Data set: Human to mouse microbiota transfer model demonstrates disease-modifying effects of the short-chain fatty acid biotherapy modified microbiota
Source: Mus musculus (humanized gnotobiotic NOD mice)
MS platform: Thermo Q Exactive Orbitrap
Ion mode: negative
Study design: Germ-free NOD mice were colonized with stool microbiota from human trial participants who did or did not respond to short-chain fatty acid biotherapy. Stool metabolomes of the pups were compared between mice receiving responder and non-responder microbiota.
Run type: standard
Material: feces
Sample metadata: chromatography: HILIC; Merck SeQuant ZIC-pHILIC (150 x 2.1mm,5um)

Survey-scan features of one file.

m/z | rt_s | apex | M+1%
121.052 | 299 | 5.3e5 | -
193.050 | 299 | 5.1e5 | -
132.057 | 299 | 5.0e5 | -
186.113 | 299 | 4.9e5 | -
159.066 | 299 | 4.6e5 | -
167.020 | 299 | 3.7e5 | -
169.087 | 299 | 3.1e5 | -
171.066 | 299 | 3.1e5 | -
183.103 | 299 | 3.0e5 | -
124.051 | 299 | 2.6e5 | -
271.086 | 299 | 2.4e5 | -
117.092 | 299 | 2.3e5 | -
149.061 | 300 | 2.0e7 | 9
157.087 | 300 | 1.9e6 | 8
172.040 | 300 | 1.5e6 | 10
209.082 | 300 | 1.2e6 | 11
216.030 | 300 | 1.2e6 | 13
349.122 | 300 | 9.8e5 | 21
298.190 | 300 | 8.6e5 | 29
143.071 | 300 | 8.5e5 | -
157.050 | 300 | 8.1e5 | -
185.082 | 300 | 5.4e5 | -
173.118 | 300 | 5.0e5 | -
155.035 | 300 | 4.7e5 | -
597.387 | 300 | 4.5e5 | 47
315.181 | 300 | 4.5e5 | -
175.097 | 300 | 4.0e5 | -
187.097 | 300 | 3.7e5 | -
159.103 | 300 | 3.1e5 | -
111.009 | 300 | 3.0e5 | -
215.052 | 300 | 2.9e5 | -
113.061 | 300 | 2.9e5 | -
220.061 | 300 | 2.8e5 | -
648.363 | 300 | 2.7e5 | 48
121.076 | 300 | 2.7e5 | -
199.097 | 300 | 2.7e5 | -
300.181 | 300 | 2.3e5 | -
261.134 | 301 | 3.9e5 | -
243.160 | 301 | 3.8e5 | -
301.166 | 301 | 2.4e5 | -
226.164 | 302 | 2.7e5 | -
287.119 | 306 | 2.9e5 | 28
371.218 | 307 | 8.1e5 | 22
185.106 | 307 | 3.4e5 | -
91.022 | 308 | 6.5e5 | -
287.082 | 308 | 6.3e5 | -
107.050 | 308 | 5.7e5 | 13
121.012 | 310 | 2.5e5 | -
112.985 | 311 | 1.2e7 | -
135.045 | 311 | 5.7e6 | 8
174.056 | 311 | 5.7e5 | -
121.038 | 311 | 3.9e5 | -
174.986 | 311 | 3.1e5 | -
151.040 | 312 | 1.6e7 | 9
196.028 | 312 | 8.6e6 | 6
218.010 | 314 | 2.6e5 | -
121.029 | 315 | 5.4e7 | 8
269.093 | 316 | 6.3e5 | -
269.006 | 316 | 5.2e5 | -
121.044 | 316 | 5.1e5 | -
121.018 | 316 | 3.9e5 | -
121.041 | 316 | 3.2e5 | -
113.989 | 317 | 2.8e5 | -
91.022 | 318 | 3.1e6 | -
120.901 | 318 | 7.5e5 | -
222.897 | 318 | 4.8e5 | -
138.020 | 318 | 2.6e5 | -
540.101 | 319 | 1.1e6 | -
285.077 | 319 | 3.7e5 | -
244.906 | 319 | 2.9e5 | -
211.043 | 319 | 2.3e5 | -
116.907 | 320 | 2.0e6 | -
150.056 | 320 | 3.0e5 | -
188.035 | 320 | 2.5e5 | -
137.024 | 320 | 2.4e5 | -
602.093 | 321 | 3.0e5 | -
103.040 | 322 | 1.8e6 | 5
94.980 | 322 | 1.8e6 | -
269.015 | 322 | 1.1e6 | 17
162.894 | 322 | 7.9e5 | -
269.084 | 322 | 5.2e5 | -
144.045 | 323 | 1.9e7 | 10
332.041 | 323 | 2.4e6 | 19
291.027 | 323 | 4.7e5 | -
93.034 | 323 | 3.7e5 | -
541.104 | 323 | 3.3e5 | -
226.891 | 323 | 2.4e5 | -
269.045 | 324 | 1.2e8 | 16
171.012 | 324 | 1.2e6 | 9
539.098 | 325 | 3.2e6 | -
160.897 | 325 | 8.5e5 | -
353.028 | 325 | 4.1e5 | -
96.970 | 325 | 3.9e5 | -
164.891 | 325 | 3.3e5 | -
118.904 | 326 | 1.9e6 | -
94.980 | 326 | 1.7e6 | -
224.894 | 326 | 4.4e5 | -
271.051 | 327 | 2.7e6 | 11
117.035 | 327 | 1.0e6 | 10
269.076 | 327 | 9.3e5 | -
269.021 | 328 | 1.0e6 | -
180.034 | 329 | 3.6e5 | -
94.980 | 330 | 1.7e6 | -
331.020 | 330 | 2.3e5 | -
101.061 | 332 | 8.4e5 | -
85.066 | 332 | 5.7e5 | -
269.093 | 333 | 5.4e5 | -
149.015 | 333 | 2.6e5 | -
149.045 | 333 | 2.5e5 | -
188.939 | 334 | 1.5e6 | -
269.102 | 334 | 3.1e5 | -
149.012 | 335 | 4.0e5 | -
149.041 | 335 | 2.7e5 | -
131.071 | 336 | 2.7e7 | -
106.041 | 338 | 1.5e6 | -
310.877 | 338 | 3.5e5 | -
107.036 | 338 | 3.5e5 | -
131.054 | 338 | 2.7e5 | -
109.041 | 338 | 2.4e5 | -
149.024 | 339 | 3.7e7 | 10
132.075 | 339 | 1.6e6 | -
149.036 | 340 | 2.5e5 | -
151.029 | 341 | 2.7e5 | -
92.022 | 342 | 5.1e5 | -
149.036 | 344 | 3.1e5 | -
180.066 | 345 | 2.4e6 | 13
129.019 | 347 | 3.3e5 | -
94.980 | 353 | 1.9e6 | -
93.019 | 353 | 4.3e5 | -
92.022 | 354 | 5.9e5 | -
91.022 | 355 | 1.1e7 | 2
181.992 | 356 | 3.5e5 | -
123.902 | 357 | 1.1e6 | -
214.833 | 357 | 2.6e5 | -
394.942 | 360 | 1.6e6 | -
93.019 | 360 | 3.7e5 | -
125.900 | 363 | 7.2e5 | -
123.045 | 366 | 8.2e5 | -
395.945 | 367 | 2.5e5 | 19
106.041 | 370 | 7.3e5 | -
92.022 | 370 | 2.7e5 | -
149.061 | 382 | 5.8e5 | 9
407.280 | 387 | 7.1e5 | -
116.934 | 391 | 4.1e5 | -
114.936 | 393 | 8.1e5 | -
513.329 | 394 | 1.3e6 | -
225.161 | 396 | 1.8e6 | 14
677.496 | 396 | 1.1e6 | 40
741.499 | 396 | 2.7e5 | -
452.332 | 397 | 9.0e5 | -
739.497 | 400 | 1.1e6 | -
237.124 | 400 | 5.7e5 | 19
109.029 | 401 | 2.8e5 | -
101.061 | 402 | 7.3e5 | 8
129.019 | 406 | 8.3e5 | -
161.045 | 406 | 5.1e5 | -
172.040 | 406 | 4.2e5 | -
143.071 | 406 | 2.5e5 | -
234.077 | 406 | 2.4e5 | -
99.045 | 407 | 1.2e7 | 6
134.047 | 407 | 6.3e6 | 6
514.324 | 407 | 4.1e6 | 29
451.328 | 407 | 2.9e6 | -
487.305 | 407 | 9.8e5 | 24
740.497 | 407 | 7.9e5 | -
431.098 | 407 | 4.8e5 | 27
343.082 | 407 | 4.1e5 | 24
380.064 | 407 | 3.1e5 | -
236.105 | 407 | 2.8e5 | -
121.029 | 408 | 1.6e8 | 8
296.082 | 408 | 2.0e6 | 14
535.288 | 408 | 3.4e5 | 30
359.078 | 408 | 2.9e5 | -
593.171 | 408 | 2.8e5 | 35
188.035 | 408 | 2.8e5 | -
117.056 | 409 | 7.0e7 | 6
144.045 | 409 | 3.4e5 | -
350.870 | 409 | 3.2e5 | -
426.286 | 409 | 3.0e5 | 28
133.087 | 410 | 1.5e6 | 8
121.040 | 410 | 8.1e5 | -
129.056 | 410 | 5.5e5 | -
453.119 | 410 | 3.6e5 | 31
416.841 | 410 | 2.9e5 | -
117.047 | 411 | 5.8e5 | -
117.062 | 411 | 4.5e5 | -
312.914 | 411 | 4.4e5 | -
221.155 | 411 | 3.5e5 | -
96.970 | 411 | 2.9e5 | -
334.896 | 412 | 1.0e6 | -
440.860 | 412 | 3.3e5 | -
117.067 | 412 | 2.8e5 | -
400.867 | 413 | 9.3e5 | 6
131.035 | 413 | 3.8e5 | 8
99.009 | 413 | 3.7e5 | -
117.043 | 413 | 4.3e5 | -
121.041 | 413 | 4.1e5 | -
145.050 | 418 | 7.6e5 | 7
232.061 | 418 | 5.2e5 | 20
96.970 | 420 | 2.4e5 | -
